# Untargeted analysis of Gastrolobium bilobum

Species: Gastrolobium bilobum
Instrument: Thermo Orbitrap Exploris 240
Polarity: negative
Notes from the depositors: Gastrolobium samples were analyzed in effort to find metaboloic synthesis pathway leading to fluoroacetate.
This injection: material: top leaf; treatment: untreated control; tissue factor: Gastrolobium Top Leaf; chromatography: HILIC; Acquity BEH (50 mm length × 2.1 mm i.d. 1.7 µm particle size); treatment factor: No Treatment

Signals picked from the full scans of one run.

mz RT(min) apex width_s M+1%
126.9050 1.90 1.4e5 10 -
267.0723 1.90 1.4e5 1 -
367.0647 1.90 1.3e5 1 -
340.1248 1.90 1.0e5 1 -
435.0520 1.90 8.9e4 1 -
144.8943 1.90 6.9e4 3 -
111.0088 1.90 6.3e4 1 -
184.9843 1.90 5.8e4 5 -
187.8888 1.90 5.6e4 2 -
230.9983 1.90 5.5e4 1 -
239.0538 1.90 4.2e5 1 -
160.0615 1.90 4.0e5 1 -
375.0287 1.90 1.8e5 1 -
443.0164 1.90 1.3e5 1 -
281.0619 1.90 1.0e5 1 -
193.0718 1.90 1.0e5 1 -
85.0295 1.90 8.5e4 1 -
93.0079 1.90 6.1e5 12 -
80.9748 1.90 4.6e5 5 -
244.9854 1.90 2.1e5 8 -
234.8322 1.90 1.7e5 21 -
227.0583 1.90 1.3e5 1 -
84.9907 1.90 8.0e4 2 -
180.0543 1.90 6.2e4 1 -
195.0511 1.90 5.4e4 2 -
394.8908 1.91 5.4e5 5 8
400.9093 1.91 2.0e5 5 -
537.1461 1.91 9.5e4 1 -
462.8781 1.91 2.1e5 1 -
468.8967 1.91 1.3e5 4 -
604.8713 1.91 6.9e4 2 -
374.9064 1.91 5.3e4 1 -
181.9765 1.91 5.2e4 2 -
68.0016 1.91 1.5e5 2 -
530.8657 1.91 1.2e5 1 -
536.8843 1.91 9.8e4 1 -
187.0975 1.91 5.3e4 2 -
656.8850 1.91 4.3e5 1 -
622.8910 1.91 1.3e5 2 -
698.8659 1.91 6.3e4 1 -
